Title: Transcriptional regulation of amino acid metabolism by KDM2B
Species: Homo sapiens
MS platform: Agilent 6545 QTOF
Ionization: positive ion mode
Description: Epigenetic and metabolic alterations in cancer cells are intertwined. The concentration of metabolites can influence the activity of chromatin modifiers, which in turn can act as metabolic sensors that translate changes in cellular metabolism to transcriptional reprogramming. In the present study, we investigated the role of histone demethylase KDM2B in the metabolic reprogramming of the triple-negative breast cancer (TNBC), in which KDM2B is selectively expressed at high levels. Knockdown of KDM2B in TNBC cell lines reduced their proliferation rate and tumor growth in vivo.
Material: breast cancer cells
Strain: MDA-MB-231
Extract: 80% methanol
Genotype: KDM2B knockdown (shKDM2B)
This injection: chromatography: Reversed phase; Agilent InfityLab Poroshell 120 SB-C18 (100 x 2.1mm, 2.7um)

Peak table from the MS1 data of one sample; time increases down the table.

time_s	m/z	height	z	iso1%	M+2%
290	219.174	1.6e5	-	-	-
290	146.117	7.9e5	-	-	-
294	188.128	2.3e5	-	-	-
294	412.711	1.8e5	2	53	-
295	234.133	1.8e5	-	-	-
296	135.101	1.3e6	-	-	-
296	224.166	3.1e5	-	-	-
297	111.044	1.7e5	-	-	-
299	238.107	2.0e5	-	-	-
301	260.160	1.6e5	-	-	-
303	146.117	4.8e5	-	-	-
303	113.060	4.2e5	-	-	-
303	130.159	2.9e5	-	-	-
304	253.118	9.9e5	1	11	-
304	197.128	1.7e5	-	-	-
305	186.981	1.7e5	-	-	-
306	280.128	4.5e5	1	18	-
306	205.003	2.5e5	-	-	-
306	367.149	3.8e5	1	20	-
306	165.112	3.5e5	-	-	-
306	182.138	1.9e5	-	-	-
306	129.054	1.8e5	-	-	-
307	294.919	1.9e5	-	-	-
307	481.736	1.7e5	2	61	-
308	243.182	3.4e5	2	31	-
309	136.021	2.2e5	-	-	-
309	200.091	1.8e5	-	-	-
312	294.144	3.9e5	-	-	-
312	149.997	1.6e5	-	-	-
313	144.080	6.3e5	-	-	-
313	304.014	6.1e5	-	-	-
313	167.154	3.5e5	-	-	-
313	294.993	3.0e5	-	-	-
313	227.079	6.1e5	-	-	-
313	289.049	4.3e5	-	-	-
313	463.106	3.1e5	1	21	-
313	250.154	2.9e5	-	-	-
313	336.040	2.2e5	-	-	-
313	303.026	1.9e5	-	-	-
313	221.092	1.6e5	-	-	-
314	199.169	2.4e5	-	-	-
314	247.143	2.0e5	-	-	-
314	295.165	2.0e5	1	21	-
315	178.133	1.8e5	-	-	-
315	231.170	2.9e5	-	-	-
316	229.118	1.8e5	-	-	-
319	173.028	6.4e5	-	-	-
319	281.911	1.6e5	-	-	-
320	324.093	7.3e5	1	10	4
320	136.061	6.4e5	-	-	-
320	144.065	6.3e5	-	-	-
320	314.091	6.1e5	1	12	-
320	208.063	5.1e5	-	-	-
320	296.081	2.5e5	1	14	-
320	153.138	2.5e5	-	-	-
320	398.021	1.9e5	-	-	-
320	323.096	1.8e5	-	-	-
320	222.079	4.2e5	-	-	-
320	347.191	3.9e5	-	-	-
320	234.079	3.6e5	-	-	-
320	274.175	1.9e5	-	-	-
321	237.122	6.6e5	1	15	-
321	506.804	2.7e5	2	53	-
321	253.121	2.1e5	1	7	-
322	338.204	5.1e5	3	51	-
322	109.101	2.2e5	-	-	-
324	152.128	6.2e5	-	-	-
324	180.159	4.8e5	-	-	-
324	307.131	2.0e5	1	20	-
325	310.149	2.1e5	1	12	-
325	117.102	6.1e5	-	-	-
325	281.113	5.1e5	1	15	-
325	191.971	3.4e5	-	-	-
326	267.133	7.1e5	-	-	-
327	86.060	3.5e5	-	-	-
327	234.133	1.9e5	-	-	-
327	293.116	1.6e5	-	-	-
329	270.154	2.0e5	-	-	-
329	210.989	2.1e5	-	-	-
329	151.111	1.9e5	-	-	-
331	239.148	1.3e6	1	12	-
331	284.206	3.8e5	-	-	-
332	216.195	2.9e5	-	-	-
334	160.043	6.6e5	-	-	-
335	185.153	1.6e5	-	-	-
338	377.185	1.0e6	1	17	4
338	261.144	5.0e5	-	-	-
338	393.179	2.9e5	1	15	-
338	235.169	2.8e5	-	-	-
338	234.079	2.5e5	-	-	-
339	159.969	3.8e5	-	-	-
339	127.039	2.7e5	-	-	-
340	181.169	1.8e5	-	-	-
341	263.142	4.3e5	-	-	-
341	169.122	2.6e5	-	-	-
342	279.136	2.6e5	1	15	-
342	204.122	2.5e5	-	-	-
342	181.028	2.0e5	-	-	-
343	258.662	5.4e5	2	34	-
345	130.963	2.9e5	-	-	-
346	247.074	1.7e5	-	-	-
347	269.095	2.4e5	-	-	-
348	246.169	8.5e5	-	-	-
349	168.980	3.1e5	-	-	-
350	160.133	7.3e5	-	-	-
350	129.091	6.6e5	-	-	-
350	404.706	4.4e5	2	38	-
350	309.906	3.6e5	-	-	-
350	123.055	3.0e5	-	-	-
350	147.101	2.2e5	-	-	-
350	421.254	2.2e5	1	24	-
351	185.974	3.2e5	-	-	-
351	302.159	1.8e5	1	19	-
352	130.159	1.1e6	-	-	-
352	120.081	4.5e5	-	-	-
353	167.118	2.7e5	-	-	-
354	181.169	1.9e5	-	-	-
355	261.144	6.4e5	-	-	-
355	160.005	3.4e5	-	-	-
355	143.106	3.3e5	-	-	-
356	246.169	5.3e5	1	14	-
357	136.021	2.2e5	-	-	-
357	181.028	2.0e5	-	-	-
357	118.086	4.6e5	-	-	-
358	225.123	2.0e5	-	-	-
360	292.174	1.9e5	1	19	-
361	103.087	3.6e5	-	-	-
362	217.096	5.0e5	-	-	-
362	457.252	2.2e5	2	43	-
362	171.989	2.7e5	-	-	-
363	159.969	3.5e5	-	-	-
363	248.148	2.9e5	-	-	-
366	218.138	2.4e5	-	-	-
366	354.175	1.8e5	-	-	-
367	185.117	1.6e5	-	-	-
368	169.122	2.6e5	-	-	-
369	219.031	4.1e5	-	-	-
369	254.102	1.7e5	-	-	-
370	424.170	6.7e5	1	18	-
371	588.783	1.6e5	2	61	-
372	533.780	4.1e5	2	64	-
372	90.092	1.6e5	-	-	-
373	221.577	2.4e5	-	-	-
373	314.180	2.3e5	-	-	-
374	283.175	3.2e5	-	-	-
376	295.165	3.4e5	1	17	-
376	230.138	1.9e5	-	-	-
376	329.149	1.6e5	-	-	-
377	235.180	3.4e5	-	-	-
377	260.148	2.6e5	-	-	-
379	136.075	4.0e5	-	-	-
379	245.185	1.7e5	-	-	-
380	305.187	5.0e5	-	-	-
380	279.190	4.2e5	1	10	-
380	786.164	3.1e5	1	40	11
380	199.180	1.9e5	-	-	-
381	520.238	1.6e5	2	54	-
382	263.142	2.7e5	-	-	-
383	481.207	2.0e5	2	39	-
383	133.101	1.3e6	-	-	-
383	166.985	7.2e5	-	-	-
383	194.007	3.7e5	-	-	-
384	125.039	2.0e5	-	-	-
385	276.180	2.0e5	-	-	-
386	409.208	9.4e5	1	20	3
387	341.115	2.6e5	1	20	-
388	193.170	1.6e5	-	-	-
389	91.039	2.1e5	-	-	-
390	701.333	3.4e5	2	77	-
391	136.021	2.8e5	-	-	-
391	199.180	2.4e5	-	-	-
391	180.102	2.3e5	-	-	-
392	179.063	7.9e5	-	-	-
392	304.175	4.7e5	1	22	-
392	260.148	2.6e5	-	-	-
392	433.331	1.8e5	-	-	-
392	332.206	5.0e5	1	19	-
392	127.075	2.4e5	-	-	-
393	159.112	1.3e6	-	-	-
394	364.702	2.9e5	2	49	-
394	125.039	2.0e5	-	-	-
396	116.071	8.2e5	-	-	-
397	91.055	2.6e5	1	7	-
397	235.180	4.0e5	-	-	-
398	392.180	6.4e5	1	23	-
398	251.665	5.0e5	2	25	-
398	332.138	3.7e5	-	-	-
398	502.322	2.5e5	1	25	-
398	219.185	1.7e5	-	-	-
399	149.117	3.8e5	-	-	-
399	232.180	3.3e5	-	-	-
399	276.144	2.4e5	1	16	-
400	287.080	8.4e5	-	-	-
400	190.107	3.9e5	-	-	-
401	178.963	8.0e5	-	-	-
401	632.797	2.5e5	2	68	-
401	415.228	2.2e5	-	-	-
401	109.065	2.1e5	-	-	-
402	169.085	4.5e5	-	-	-
402	195.185	1.8e5	-	-	-
402	186.112	1.7e5	-	-	-
403	319.193	2.6e5	-	-	-
404	442.592	1.0e6	3	61	-
404	301.187	5.7e5	2	32	-
404	663.384	3.4e5	2	62	-
404	332.446	1.6e5	-	-	-
405	173.028	5.7e5	-	-	-
405	111.081	3.5e5	-	-	-
405	153.091	3.4e5	-	-	-
405	216.159	3.3e5	-	-	-
405	127.075	2.6e5	-	-	-
405	131.154	2.3e5	-	-	-
406	220.118	9.6e5	1	9	-
406	320.206	2.6e5	-	-	-
408	332.206	3.7e5	-	-	-
409	290.159	1.0e6	1	14	-
409	682.329	1.7e5	2	63	-
409	195.017	1.6e5	-	-	-
410	457.111	4.1e5	1	22	-
410	358.206	3.1e5	1	16	-
410	327.200	2.8e5	1	21	-
410	529.296	2.2e5	1	28	-
411	245.185	1.0e6	-	-	-
412	172.976	5.4e5	-	-	-
413	95.086	5.0e5	-	-	-
413	194.007	3.5e5	-	-	-
413	276.180	3.0e5	-	-	-
414	166.143	1.4e6	-	-	-
414	329.149	1.4e6	1	21	-
414	173.028	5.3e5	-	-	-
414	131.107	5.2e5	-	-	-
414	248.148	3.0e5	-	-	-
415	243.133	2.1e5	-	-	-
416	609.272	5.9e5	1	28	8
416	169.122	2.6e5	-	-	-
417	199.169	2.3e5	-	-	-
417	219.112	1.2e6	-	-	-
417	202.086	2.9e5	-	-	-
417	180.080	2.8e5	-	-	-
417	201.138	1.8e5	-	-	-
417	178.086	1.6e5	-	-	-
421	192.101	5.3e5	-	-	-
423	194.175	6.8e5	-	-	-
423	166.143	6.6e5	-	-	-
423	205.987	5.7e5	-	-	-
423	127.075	2.3e5	-	-	-
425	216.195	2.0e5	-	-	-
426	125.039	1.9e5	-	-	-
427	169.122	2.7e5	-	-	-
427	307.132	2.3e5	1	22	-
428	766.854	6.4e5	2	82	-
428	127.112	3.1e5	-	-	-
428	145.122	2.9e5	-	-	-
428	200.200	2.7e5	-	-	-
428	138.091	1.9e5	-	-	-
429	306.190	5.9e5	-	-	-
429	302.207	3.9e5	-	-	-
429	278.159	3.0e5	-	-	-
429	721.356	1.6e5	2	80	-
431	364.188	4.7e5	1	20	-
431	125.096	1.9e5	-	-	-
431	240.086	1.7e5	-	-	-
432	294.191	6.0e5	-	-	-
432	301.187	5.3e5	2	26	-
432	210.134	3.4e5	-	-	-
432	459.254	2.5e5	1	26	-
432	183.101	2.4e5	-	-	-
432	457.265	2.1e5	1	26	-
433	254.102	4.2e5	-	-	-
433	219.185	1.7e5	-	-	-
434	243.133	3.8e5	-	-	-
435	155.106	2.8e5	-	-	-
435	130.963	2.6e5	-	-	-
439	587.235	4.1e5	1	35	-
439	307.132	2.3e5	-	-	-
441	127.075	2.3e5	-	-	-
442	402.233	3.2e5	1	17	-
442	371.227	3.2e5	-	-	-
442	416.284	1.9e5	1	15	-
443	348.201	4.0e5	-	-	-
443	432.260	1.9e5	-	-	-
443	230.174	1.6e5	-	-	-
443	194.117	4.6e5	-	-	-
446	376.232	6.4e5	1	22	-
446	199.169	2.3e5	-	-	-
446	455.736	1.8e5	2	44	-
446	256.036	1.6e5	-	-	-
447	478.240	3.1e5	2	62	-
448	314.710	5.3e5	1	9	-
448	300.180	2.7e5	1	17	-
448	583.751	1.7e5	2	42	-
448	272.149	2.9e5	-	-	-
448	107.070	1.6e5	-	-	-
449	149.117	1.1e6	-	-	-
449	166.143	2.9e5	-	-	-
450	316.175	1.9e5	-	-	-
452	718.826	3.6e5	2	62	-
452	390.248	1.6e5	-	-	-
453	136.021	2.7e5	-	-	-
453	685.711	1.7e5	3	129	-
455	288.180	5.2e5	-	-	-
455	292.139	1.7e5	-	-	-
455	261.036	4.1e5	-	-	-
455	130.963	2.8e5	-	-	-
455	246.133	1.9e5	-	-	-
455	404.221	1.7e5	2	42	-
457	353.115	3.4e5	1	22	-
457	103.131	2.4e5	-	-	-
457	279.169	3.0e5	1	26	-
458	503.280	2.9e5	1	21	-
459	782.866	3.7e5	2	87	-
459	316.211	2.5e5	-	-	-
459	139.075	2.7e5	-	-	-
459	292.175	1.6e5	-	-	-
460	260.185	3.7e5	-	-	-
461	257.185	2.3e5	-	-	-
461	199.180	2.2e5	-	-	-
461	341.115	2.0e5	-	-	-
462	169.085	3.1e5	-	-	-
462	483.226	4.1e5	1	26	-
462	185.164	2.3e5	-	-	-
463	244.153	2.3e5	-	-	-
465	137.096	1.6e5	-	-	-
466	435.030	7.2e5	1	22	8
466	592.315	4.1e5	2	73	-
466	357.087	2.2e5	-	-	-
467	394.197	2.6e5	-	-	-
467	185.117	2.0e5	-	-	-
467	216.195	1.9e5	-	-	-
468	277.117	2.2e5	-	-	-
469	584.933	3.2e5	3	84	-
469	415.253	2.7e5	-	-	-
469	446.258	2.6e5	-	-	-
469	476.287	2.0e5	1	23	-
469	460.310	1.9e5	1	33	-
469	412.208	1.8e5	-	-	-
470	219.185	1.7e5	-	-	-
471	260.149	1.8e5	-	-	-
471	274.164	1.1e6	1	15	-
471	524.253	8.2e5	1	26	-
471	375.223	2.9e5	-	-	-
471	235.169	2.7e5	-	-	-
471	314.196	2.3e5	-	-	-
472	286.164	2.5e5	-	-	-
473	262.164	5.2e5	1	20	-
473	217.106	4.7e5	-	-	-
473	302.196	8.5e5	1	17	-
474	231.170	8.3e5	-	-	-
474	186.112	8.0e5	-	-	-
474	113.060	6.6e5	-	-	-
474	136.021	2.5e5	-	-	-
474	371.207	2.3e5	2	43	-
475	169.085	3.4e5	-	-	-
475	153.091	2.4e5	-	-	-
475	316.175	1.6e5	-	-	-
475	177.138	3.8e5	-	-	-
475	188.128	3.8e5	-	-	-
475	233.185	2.5e5	-	-	-
475	320.169	1.8e5	-	-	-
477	199.180	2.6e5	-	-	-
479	120.081	1.7e5	-	-	-
480	191.154	5.7e5	-	-	-
480	457.252	2.3e5	2	39	-
480	754.061	2.0e5	-	-	-
481	792.410	3.4e5	-	-	-
481	993.505	2.9e5	-	-	-
481	951.091	2.4e5	-	-	-
481	1187.860	2.0e5	-	-	-
481	993.904	1.7e5	-	-	-
481	803.391	1.6e5	2	72	-
481	594.434	1.6e5	-	-	-
482	993.705	2.0e5	-	-	-
482	679.495	1.9e5	-	-	-
482	266.159	1.8e5	-	-	-
482	951.288	1.7e5	-	-	-
484	465.528	1.7e5	-	-	-
484	193.170	1.7e5	-	-	-
485	620.035	9.1e5	3	86	-
485	950.488	4.9e5	-	-	-
485	950.291	4.8e5	-	-	-
485	792.241	4.2e5	-	-	-
485	950.689	3.5e5	-	-	-
485	950.890	3.2e5	-	-	-
485	679.067	2.7e5	-	-	-
485	679.352	2.4e5	-	-	-
485	949.889	1.9e5	-	-	-
485	904.673	1.7e5	-	-	-
485	710.078	1.6e5	-	-	-
485	848.382	5.0e5	2	89	-
485	950.090	5.0e5	-	-	-
485	247.062	4.2e5	-	-	-
486	236.112	9.0e5	1	9	-
486	264.143	3.6e5	-	-	-
486	215.153	2.7e5	-	-	-
486	169.085	2.6e5	-	-	-
487	792.076	4.2e5	-	-	-
487	791.908	2.9e5	-	-	-
487	678.923	2.4e5	-	-	-
487	481.210	2.3e5	1	25	-
487	1187.607	1.8e5	-	-	-
